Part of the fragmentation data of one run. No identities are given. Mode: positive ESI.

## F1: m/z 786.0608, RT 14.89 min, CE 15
mass/charge  RelativeIntensity
763.6450  100
129.1017  98
120.0809  94
721.9977  83
136.0755  80
786.0660  80
136.0597  75
736.2584  73
710.0695  67
184.0739  63
110.0685  60
712.3504  56
772.9362  53
751.3958  51
722.6049  50
742.6984  50
737.5738  49
266.8710  47
621.0613  47
725.8532  47
734.3894  46
762.7612  44
563.7510  44
762.3748  44
658.1013  43
732.1656  43
753.4738  43
728.8438  43
758.3937  43
781.3856  43
729.1686  42
491.2617  42
772.0243  41
765.7153  40
195.1106  39
568.1132  38

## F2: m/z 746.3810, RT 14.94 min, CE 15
mass/charge  RelativeIntensity
129.1020  100
120.0801  72
136.0761  43
686.5679  34
226.1179  31
735.9487  29
707.8990  28
683.3556  27
644.8507  26
708.1469  26
181.0973  24
239.1507  24
600.3035  23
686.3709  23
201.1227  21
644.3502  21
226.1551  21
686.1644  20
697.7728  19
209.0952  19
240.1341  19
720.4080  18
129.0671  18
268.1292  16
583.4267  16
167.0826  15
720.3887  15
600.2908  15
687.3660  15
199.1127  15
630.1104  14
197.1280  14
696.1671  13
681.8766  13
241.1340  13
139.0853  12

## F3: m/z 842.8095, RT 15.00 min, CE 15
mass/charge  RelativeIntensity
827.3643  100
803.9165  84
834.2113  84
841.2436  83
763.2875  77
257.9456  69
830.9536  68
110.0719  63
821.3917  60
834.8826  58
753.6978  57
155.0858  54
834.0460  53
755.8667  52
740.8776  51
831.4347  51
832.0212  50
840.9821  48
767.2326  47
760.6693  46
807.9150  46
740.7100  44
791.3320  44
822.2022  44
120.0794  41
405.2262  41
787.2294  40
740.3410  39
838.7617  39
840.4196  38
736.3936  38
787.4593  37
796.3898  36
655.5345  36
798.6843  35
794.4059  34

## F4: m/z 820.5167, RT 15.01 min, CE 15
mass/charge  RelativeIntensity
129.1024  100
790.2582  81
136.0757  76
632.6307  73
763.5420  69
692.7111  66
764.9958  60
110.0708  59
775.1498  56
814.2388  56
778.0610  54
683.6984  50
811.9271  50
201.1247  50
794.9591  49
763.6881  49
226.1206  46
120.0801  46
591.9021  46
809.9518  46
759.0823  45
814.5194  44
764.4472  44
415.2672  43
791.2609  43
722.7951  42
772.1592  42
720.4104  39
721.3710  38
676.5253  38
817.2821  37
767.4235  36
658.8484  35
693.9258  34
812.3906  34
721.2012  34

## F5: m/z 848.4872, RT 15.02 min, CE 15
mass/charge  RelativeIntensity
689.2088  100
671.1979  79
509.1472  72
527.1604  35
791.2507  29
347.0934  25
791.2283  21
629.1848  17
527.1502  16
365.1033  13
129.1026  8
731.2236  6
833.8126  6
831.7753  5
467.1317  5
787.6473  5
833.2467  5
826.1126  4
120.0810  4
792.2449  4
800.0693  4
810.5878  4
779.7391  3
791.0675  3
792.2297  3
710.8788  3
844.8925  3
136.0772  3
672.1955  3
783.6336  3
119.0474  3
569.1667  3

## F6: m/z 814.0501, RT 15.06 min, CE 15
mass/charge  RelativeIntensity
129.1031  100
136.0771  80
120.0807  61
644.3490  60
801.5480  51
226.1189  50
794.7560  49
137.9252  49
720.7887  44
583.3272  43
761.1998  41
190.1077  41
656.1983  40
708.3874  40
779.9282  39
122.0504  38
110.0706  37
764.6752  36
757.3875  36
766.4719  35
731.8575  34
644.8444  33
117.1502  33
198.8273  33
248.0448  33
697.7883  33
169.1361  32
803.7804  32
803.7407  32
140.8343  32
766.1743  32
214.8405  31
115.9108  31
721.2234  31
699.9841  31
792.4314  31

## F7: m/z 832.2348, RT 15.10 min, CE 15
mass/charge  RelativeIntensity
355.0692  100
281.0506  85
221.0840  43
356.0712  34
266.9988  32
341.0180  32
282.0493  26
207.0332  19
147.0669  19
222.0855  16
326.9644  11
342.0192  11
429.0853  10
415.0326  9
400.9847  8
357.0698  8
832.2458  7
110.0717  6
832.2283  6
401.9849  6
265.0176  5
136.0767  5
357.0592  5
779.3796  5
149.0455  5
268.0024  5
415.0424  5
415.0213  5
814.4055  4
430.0930  4
148.0657  4
803.6995  4
208.0355  4
325.9821  4
503.1056  4
793.8965  4

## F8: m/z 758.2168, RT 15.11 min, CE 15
mass/charge  RelativeIntensity
281.0505  100
341.0184  45
221.0848  25
147.0650  24
415.0362  22
282.0497  18
207.0329  16
355.0677  14
326.9621  14
342.0150  13
429.0823  13
267.0010  12
758.2202  11
283.0497  8
149.0454  8
326.9707  8
504.1083  7
503.1120  7
343.0200  6
343.0108  6
222.0839  6
284.0468  6
430.0851  5
429.0943  5
324.9914  5
207.0281  5
356.0689  5
225.0430  5
208.0316  5
357.0626  4
327.9703  4
417.0376  4
505.1022  3
299.0641  3
505.1133  3
223.0817  3

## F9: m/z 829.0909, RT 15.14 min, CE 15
mass/charge  RelativeIntensity
355.0696  100
829.0932  95
281.0506  83
266.9987  49
221.0845  34
147.0664  20
129.1030  19
826.4612  17
207.0325  17
221.0795  14
429.0855  13
400.9816  13
204.0382  11
140.9777  11
772.5594  11
718.3524  11
658.8254  11
119.0313  10
770.8556  10
341.0218  10
131.0805  10
230.1217  10
424.2159  10
824.1042  10
415.0409  9
823.8770  9
786.3832  9
823.7469  9
794.2563  9
162.0782  8
571.3057  8
216.0711  8
787.2933  8
136.0758  8
821.4425  8
255.2642  8

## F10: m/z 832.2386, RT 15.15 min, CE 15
mass/charge  RelativeIntensity
355.0697  100
281.0509  83
221.0855  60
266.9989  41
356.0692  34
147.0655  27
207.0334  26
341.0150  25
282.0514  20
283.0482  16
326.9674  16
342.0186  14
832.2352  13
400.9848  12
415.0392  11
429.0857  11
357.0646  10
222.0889  9
357.0727  8
503.1078  8
149.0455  6
416.0339  6
415.0303  6
797.9496  6
343.0109  6
401.9834  6
129.1042  6
341.0263  6
148.0658  5
268.0026  5
267.9962  5
222.0808  5
268.9978  5
563.3135  4
136.0753  4
815.7546  4

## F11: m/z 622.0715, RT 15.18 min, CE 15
mass/charge  RelativeIntensity
480.2437  100
329.1772  95
580.2843  89
598.0419  86
157.0985  84
572.3147  83
129.1024  81
545.7698  79
562.5999  78
248.9014  76
432.2164  71
136.0627  67
297.1569  65
538.2932  65
240.1345  57
428.0325  56
503.2283  56
608.6923  56
195.0777  55
167.0853  54
324.1685  54
130.0502  52
591.8063  52
243.9137  50
620.0920  50
213.1266  49
579.1168  49
241.0769  48
498.7583  48
551.7539  47
576.2681  47
120.0784  46
195.1103  45
574.8074  45
232.1111  44
140.0702  44

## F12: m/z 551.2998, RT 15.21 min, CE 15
mass/charge  RelativeIntensity
129.1021  100
146.0639  56
174.0578  48
551.2988  43
102.0562  41
303.1046  29
104.0541  27
355.1973  24
240.1360  23
199.1074  19
275.2094  19
155.0821  18
374.1293  15
227.1007  14
222.1219  12
142.0307  12
513.2130  11
257.2023  11
483.2874  10
413.3240  9
403.3037  9
173.0928  9
501.3008  8
130.0854  8
455.7769  8
465.7773  8
115.0838  8
305.1005  8
303.0948  8
199.1139  7
329.0224  7
485.1639  6
200.1119  6
287.2939  6
465.2789  6
483.2783  6

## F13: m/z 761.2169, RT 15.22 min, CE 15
mass/charge  RelativeIntensity
283.0491  100
281.0488  95
341.0183  81
221.0838  65
282.0534  58
147.0658  56
281.0566  50
343.0153  49
431.0845  37
342.0180  34
284.0468  30
505.1006  27
149.0472  26
282.0472  25
357.0696  24
328.9626  23
417.0368  22
356.0721  21
207.0305  19
149.0642  19
266.9963  19
222.0843  18
761.2067  18
223.0787  17
208.0345  15
504.1060  13
429.0959  13
619.7213  13
326.9670  12
207.0365  12
431.0951  12
209.0304  12
285.0471  11
342.0238  11
505.1140  11
415.0356  11

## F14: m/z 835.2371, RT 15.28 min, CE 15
mass/charge  RelativeIntensity
355.0688  100
281.0510  82
357.0643  73
283.0495  70
221.0850  68
282.0523  61
356.0696  57
357.0730  54
835.2386  35
817.6144  30
222.0858  27
358.0683  27
147.0642  26
342.0193  25
268.9966  25
267.0033  25
147.0681  24
795.5375  23
207.0314  23
284.0481  21
266.9947  20
402.9854  18
267.9962  17
417.0326  16
800.4164  16
343.0196  15
429.0898  15
341.0127  14
343.0107  14
208.0317  14
223.0784  14
268.0031  13
430.0823  12
326.9618  11
416.0405  11
829.5702  10

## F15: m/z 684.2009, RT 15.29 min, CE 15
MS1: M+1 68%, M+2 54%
mass/charge  RelativeIntensity
341.0168  100
429.0867  54
221.0843  43
342.0179  34
207.0320  33
281.0503  24
430.0875  22
147.0656  18
400.9840  17
355.0727  16
343.0144  14
355.0635  14
267.0023  13
324.9879  13
266.9951  13
356.0702  9
684.1964  9
208.0326  8
149.0452  8
357.0691  7
359.0306  6
268.0015  5
222.0833  5
343.0252  5
268.9987  4
431.0808  4
225.0443  4
326.9642  3
401.9829  3
283.0502  3
282.0482  3

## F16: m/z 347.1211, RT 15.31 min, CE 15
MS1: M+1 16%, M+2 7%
mass/charge  RelativeIntensity
136.0634  100
136.0592  53
119.0350  15
256.2654  11
137.0418  6
130.0885  6
305.1653  5
240.2775  5
301.1634  5
178.1171  5
285.2488  4
318.3183  4
246.1626  4
137.0701  4
128.1049  4
113.0769  4
175.1499  4
196.1117  4
314.9264  4
137.0647  4
117.0710  3

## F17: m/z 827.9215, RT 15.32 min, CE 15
mass/charge  RelativeIntensity
788.5917  100
769.4006  80
221.0864  79
779.4307  77
824.0686  77
162.0775  76
810.5646  71
281.0492  59
324.1283  58
822.6718  56
342.1422  51
656.1867  50
204.0844  49
793.7394  49
815.6840  47
827.9229  47
788.0269  45
808.3900  42
822.1965  41
774.1307  39
509.2007  39
663.1793  39
709.0734  39
780.7453  39
818.9205  37
745.8749  37
115.0386  36
369.2543  36
667.2531  36
766.4153  36
144.0675  35
661.8713  35
809.2863  34
822.6524  34
767.8021  33
145.0509  32

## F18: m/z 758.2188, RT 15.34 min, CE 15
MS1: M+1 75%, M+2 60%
mass/charge  RelativeIntensity
281.0510  100
341.0178  33
221.0847  28
282.0512  25
147.0657  24
207.0325  20
326.9662  18
415.0347  17
355.0699  16
342.0175  13
283.0492  12
429.0852  11
343.0165  11
503.1057  10
266.9993  10
149.0459  6
265.0204  6
430.0890  6
758.2248  5
222.0877  5
416.0337  4
356.0711  4
758.2086  4
429.0950  4
505.1036  4
324.9890  4
431.0823  3

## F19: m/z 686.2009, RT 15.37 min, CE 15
mass/charge  RelativeIntensity
341.0180  100
343.0173  78
342.0177  58
430.0890  43
207.0334  43
357.0690  41
431.0900  38
221.0866  33
282.0514  27
209.0278  26
281.0505  24
267.0042  19
208.0320  17
429.0841  16
147.0657  15
686.2000  14
402.9828  13
344.0108  13
355.0655  12
223.0814  11
367.7956  11
268.9936  10
356.0689  10
283.0525  10
355.0753  9
432.0874  9
147.0613  9
266.9952  9
149.0469  9
222.0812  8
429.0955  8
672.3331  8
148.0714  8
639.7468  8
325.9811  7
222.0909  7

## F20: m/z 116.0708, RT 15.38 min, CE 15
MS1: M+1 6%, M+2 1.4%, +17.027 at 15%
mass/charge  RelativeIntensity
103.0351  100

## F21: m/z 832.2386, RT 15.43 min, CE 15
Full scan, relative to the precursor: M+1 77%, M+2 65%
mass/charge  RelativeIntensity
355.0690  100
281.0509  77
221.0845  49
356.0702  34
266.9984  33
341.0172  28
147.0656  21
282.0513  19
207.0325  19
357.0666  16
415.0344  14
326.9656  13
400.9820  13
832.2382  13
222.0851  11
429.0872  10
283.0486  9
267.9991  8
342.0166  8
149.0448  5
503.1046  5
223.0825  4
416.0341  4
327.9636  4
208.0332  3
504.1048  3
268.9944  3
431.0849  3

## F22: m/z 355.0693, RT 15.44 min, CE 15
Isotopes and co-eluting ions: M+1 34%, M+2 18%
mass/charge  RelativeIntensity
250.9673  100
266.9941  63
267.0019  59
324.9879  29
267.9934  21
222.9395  19
268.9791  18
341.0141  15
106.0776  13
222.9317  12
268.0022  12
269.0021  11
251.9701  10
326.9637  10
269.9969  8
326.9798  8
180.9604  8
296.9160  8
252.9635  8
251.9649  7
324.9766  6
207.0266  6
286.2868  6
221.1049  5
178.9636  5
112.0489  5
239.1825  5
113.0333  5
154.0748  5
270.1413  5
216.0355  4
254.9608  4
314.9369  4
341.0220  4
199.1200  4
312.1823  4

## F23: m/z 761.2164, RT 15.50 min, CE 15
mass/charge  RelativeIntensity
281.0500  100
283.0497  99
282.0527  53
147.0657  39
221.0838  37
341.0176  29
207.0301  28
343.0149  27
284.0485  26
761.2177  25
355.0687  23
342.0153  23
505.1060  22
326.9668  20
328.9649  20
357.0675  18
417.0380  17
185.7794  16
161.9917  15
416.0392  14
223.0797  13
344.0110  13
266.9967  13
327.9625  12
506.1060  12
148.0690  11
431.0815  11
224.0808  10
432.0895  10
149.0426  10
209.0291  10
222.0836  9
326.9813  9
208.0327  8
329.9632  8
504.1114  8

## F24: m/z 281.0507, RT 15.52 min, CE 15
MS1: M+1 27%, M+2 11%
mass/charge  RelativeIntensity
248.9875  100
265.0192  58
249.9907  26
266.9976  22
205.0174  22
281.0521  21
242.2144  19
250.9647  18
116.8703  18
190.9969  17
266.0247  17
250.9728  15
179.0011  13
250.9848  13
192.9807  12
178.9615  12
202.0491  12
251.9721  11
191.0047  9
193.0014  9
209.0091  8
176.9877  8
252.9532  8
267.0061  8
234.9725  8
220.9571  7
206.0220  7
267.0142  7
201.0455  6
164.9690  6
198.9153  6
251.9645  6
264.9820  5
135.0510  5
236.0881  5
178.9668  5

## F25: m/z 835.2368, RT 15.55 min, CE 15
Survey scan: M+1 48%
mass/charge  RelativeIntensity
357.0663  100
281.0507  96
355.0685  93
221.0837  68
356.0695  65
282.0512  50
283.0471  50
207.0329  47
358.0701  35
147.0655  34
268.9967  31
223.0818  29
267.0016  27
343.0193  26
266.9944  24
342.0161  23
343.0089  21
835.2371  20
222.0835  19
268.0017  18
341.0122  18
417.0337  15
328.9680  12
326.9706  12
209.0314  10
430.0824  10
400.9781  10
401.9808  10
799.0734  10
830.2115  9
504.1077  9
604.3297  9
359.0665  9
148.0670  8
149.0454  8
285.0475  8

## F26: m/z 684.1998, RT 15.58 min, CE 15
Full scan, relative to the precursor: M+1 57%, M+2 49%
mass/charge  RelativeIntensity
341.0175  100
221.0843  51
429.0876  45
342.0182  43
355.0692  41
207.0332  39
266.9989  35
147.0652  28
281.0519  24
343.0156  23
400.9820  18
149.0452  16
356.0722  14
430.0849  11
324.9829  10
431.0877  10
324.9902  10
266.9927  9
225.0439  9
222.0844  9
684.1905  9
430.0944  9
267.9984  9
281.0456  8
357.0692  7
282.0538  7
359.0365  6
223.0842  6
268.9976  6
208.0323  4
224.0672  4
415.0374  4
209.0304  4
602.7513  4
283.0536  3
474.9994  3

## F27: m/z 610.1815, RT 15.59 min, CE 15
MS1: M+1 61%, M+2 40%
mass/charge  RelativeIntensity
355.0702  100
266.9977  80
221.0845  48
281.0523  33
356.0706  32
147.0665  23
267.9968  18
231.0474  15
281.0464  14
326.9618  13
177.0355  12
400.9813  10
265.0215  8
231.0385  7
401.9835  7
402.9839  6
199.0713  6
384.9572  6
235.0236  6
401.9929  6
283.0538  5
185.0372  5
401.9746  5
250.9625  5
282.0496  5
248.9896  5
162.0217  5
131.0449  4
235.0147  4
282.0429  4
268.9906  4
285.0081  4
538.1224  4
357.0628  4
358.0685  4
209.0066  4

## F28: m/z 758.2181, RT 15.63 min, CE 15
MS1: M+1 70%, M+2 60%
mass/charge  RelativeIntensity
281.0508  100
341.0172  46
147.0656  28
221.0833  28
282.0516  21
207.0319  20
326.9645  15
429.0871  14
355.0712  12
415.0343  12
266.9988  11
283.0485  10
504.1067  8
342.0131  8
355.0646  7
758.2146  7
342.0208  7
149.0451  6
324.9875  6
343.0151  6
356.0683  6
222.0830  5
327.9641  5
430.0856  5
416.0308  5
265.0219  5
431.0860  5
417.0367  4
222.0892  4
503.1122  4
267.9984  4
503.1023  4
208.0328  3

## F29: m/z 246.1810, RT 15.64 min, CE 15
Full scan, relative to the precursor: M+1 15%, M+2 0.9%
mass/charge  RelativeIntensity
191.0020  100
207.0320  65
117.1025  59
172.0548  34
197.8453  14
209.0159  12
192.9820  12
208.0329  9
192.9985  9
117.0967  9
209.0089  8
123.0573  8
226.0451  8
162.9688  8
163.0606  8
246.1813  7
232.1582  7
192.9756  6
164.9667  6
188.9889  6
119.0920  6
182.9592  6
109.0663  6
203.1337  6
220.9808  6
171.0884  5
233.1116  5
148.1124  5
191.9694  5
118.9958  5
219.1070  5
160.9494  5
219.1741  4
189.0236  4
193.0089  4
161.1074  4

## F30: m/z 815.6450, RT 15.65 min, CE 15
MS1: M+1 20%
mass/charge  RelativeIntensity
815.6409  100
815.6564  26
646.6209  10
731.3515  9
185.0752  7
221.0849  7
811.4025  6
184.0749  6
808.4171  6
547.4665  6
788.6057  6
662.3832  6
547.4583  6
663.5277  5
595.2467  5
613.4950  5
733.1678  5
749.3381  5
757.4772  5
681.3620  5
789.6282  5
771.0167  5
341.0119  5
646.8310  5
750.6993  4
638.3088  4
281.0565  4
297.1600  4
298.2158  4
302.1234  4
813.6333  4
114.0537  4
734.0103  4
795.5867  4
184.0704  4
476.3788  4

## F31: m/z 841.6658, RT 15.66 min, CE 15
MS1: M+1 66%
mass/charge  RelativeIntensity
841.6656  100
547.4743  17
824.0009  10
736.3386  10
817.6249  9
814.6417  8
697.7040  7
836.3754  7
784.0764  6
531.4117  5
833.8929  5
502.2485  5
574.6312  5
749.5973  5
361.6696  5
527.7672  5
827.6317  5
708.9730  4
819.9195  4
467.2883  4
155.0759  4
629.4379  4
414.0995  4
817.6611  4
568.6627  4
695.0189  4
781.5330  4
819.8517  4
133.0972  3
209.0066  3
690.1312  3
135.0825  3
616.1823  3
521.4066  3
586.4705  3
566.4113  3

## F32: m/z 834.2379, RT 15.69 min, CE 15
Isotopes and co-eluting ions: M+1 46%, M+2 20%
mass/charge  RelativeIntensity
355.0692  100
356.0686  86
281.0502  78
221.0843  53
357.0678  49
282.0531  45
266.9987  39
147.0653  32
834.2381  26
341.0143  25
207.0336  24
222.0871  19
283.0507  18
343.0135  14
342.0201  13
358.0712  12
268.9991  12
222.0810  11
223.0842  11
267.9997  10
326.9694  10
417.0318  10
208.0343  10
415.0328  9
492.0825  9
402.9818  9
400.9883  8
431.0909  8
283.0417  7
438.9068  7
416.0335  7
209.0314  7
327.9685  6
282.0433  6
505.0990  6
415.0427  6

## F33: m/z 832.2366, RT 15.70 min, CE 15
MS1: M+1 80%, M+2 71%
mass/charge  RelativeIntensity
355.0689  100
281.0502  68
221.0839  45
356.0693  29
266.9982  28
341.0160  24
207.0316  22
147.0659  21
357.0664  19
282.0521  16
832.2383  16
400.9831  12
342.0175  11
415.0344  11
326.9632  11
222.0833  8
149.0452  8
356.0769  8
429.0901  7
283.0489  6
267.9972  6
503.1040  5
327.9666  5
309.1651  4
223.0830  4
416.0387  4
343.0127  4

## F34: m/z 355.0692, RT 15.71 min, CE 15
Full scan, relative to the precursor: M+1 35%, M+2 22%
mass/charge  RelativeIntensity
266.9980  100
250.9671  70
267.9972  19
251.9677  18
268.9799  14
324.9850  14
326.9639  13
243.1620  13
252.9662  12
268.9984  9
222.9368  9
178.9619  5
178.9664  5
341.0209  5
296.9191  5
248.9908  4
223.9346  4
252.9446  4
285.0031  4
355.0709  4
325.9584  3
340.1861  3
268.9738  3
196.9744  3

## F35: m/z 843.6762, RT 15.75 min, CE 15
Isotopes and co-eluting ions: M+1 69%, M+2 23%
mass/charge  RelativeIntensity
843.6857  100
843.6647  75
575.5030  8
549.4854  8
139.1101  8
313.2757  5
221.0877  5
343.0854  5
819.6253  5
148.0677  5
796.0131  4
770.0732  4
547.4721  4
237.2194  4
561.4665  4
744.7858  4
823.3382  4
841.6804  4
802.8091  4
147.0675  4
517.0146  4
538.8749  4
677.4014  4
414.7577  4
642.2740  4
816.6325  4
720.8889  4
573.3604  3
673.7959  3
209.0098  3
834.5120  3
274.2206  3
495.4365  3
513.0986  3
685.5328  3
265.2444  3

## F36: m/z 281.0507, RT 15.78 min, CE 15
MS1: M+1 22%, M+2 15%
mass/charge  RelativeIntensity
248.9892  100
265.0198  63
250.9664  48
191.0016  29
205.0167  26
178.9649  24
207.0320  24
281.0499  20
267.0017  20
250.9722  14
249.9910  13
171.8755  13
202.0498  13
179.0000  13
250.9833  11
203.0027  11
266.0175  9
250.9889  9
249.9843  9
267.0086  6
252.9839  6
176.9867  6
192.9997  6
205.0221  5
251.0027  5
222.9348  5
251.9745  5
207.0105  4
176.9820  4
180.9447  4
204.0055  4
135.0890  4
163.9689  4
268.0018  3
118.9988  3
209.0150  3

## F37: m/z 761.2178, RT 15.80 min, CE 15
mass/charge  RelativeIntensity
281.0504  100
283.0487  63
282.0503  55
221.0840  47
341.0178  37
147.0662  31
342.0172  28
207.0316  23
327.9664  21
161.0650  19
343.0164  17
343.0078  16
328.9623  16
430.0878  16
284.0521  15
417.0313  14
356.0660  14
505.1054  13
355.0674  13
266.9970  12
148.0664  12
223.0817  12
284.0429  11
209.0291  10
357.0675  10
431.0775  9
504.1075  8
208.0320  8
344.0164  7
265.0180  7
431.0882  7
149.0452  7
326.9673  7
149.0600  7
344.0086  7
418.0304  6

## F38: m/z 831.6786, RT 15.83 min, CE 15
mass/charge  RelativeIntensity
355.0689  100
281.0504  73
221.0838  39
266.9981  32
356.0699  29
341.0172  29
147.0657  17
282.0514  17
831.6832  16
357.0652  15
326.9651  13
207.0320  12
400.9824  11
415.0340  11
429.0882  9
222.0827  6
149.0446  6
342.0176  5
267.9983  5
430.0910  5
214.9343  4
503.1069  4
295.1024  3
324.9854  3
283.0521  3
283.0436  3
268.9951  3

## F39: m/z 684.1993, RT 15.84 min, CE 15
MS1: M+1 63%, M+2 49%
mass/charge  RelativeIntensity
341.0174  100
429.0869  48
221.0834  38
207.0325  32
355.0680  29
266.9987  28
281.0486  27
342.0145  24
147.0655  19
342.0237  16
343.0134  13
400.9826  12
324.9849  12
430.0883  12
222.0838  9
356.0687  8
684.2042  7
149.0459  6
267.9969  6
431.0803  6
325.9872  6
116.1528  5
208.0304  5
282.0515  5
225.0421  5
357.0656  5
238.0202  4
432.0844  4
431.0941  3
356.0773  3
344.0148  3
250.9694  3

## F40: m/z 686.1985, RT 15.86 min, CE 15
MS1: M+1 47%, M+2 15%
mass/charge  RelativeIntensity
341.0172  100
343.0118  64
342.0151  54
207.0330  51
431.0829  45
355.0677  43
267.9990  37
221.0856  37
342.0231  35
147.0652  34
281.0505  32
222.0848  29
282.0540  27
430.0827  25
268.9957  24
149.0446  23
401.9840  20
357.0681  20
430.0940  19
429.0872  15
356.0645  15
343.0230  15
686.1977  14
209.0281  14
157.0923  14
266.9989  13
402.9737  13
324.9846  13
223.0809  11
402.9828  10
432.0853  10
344.0157  10
267.9929  10
208.0303  10
225.0416  9
326.9855  9

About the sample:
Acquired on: Waters SYNAPT G2-S
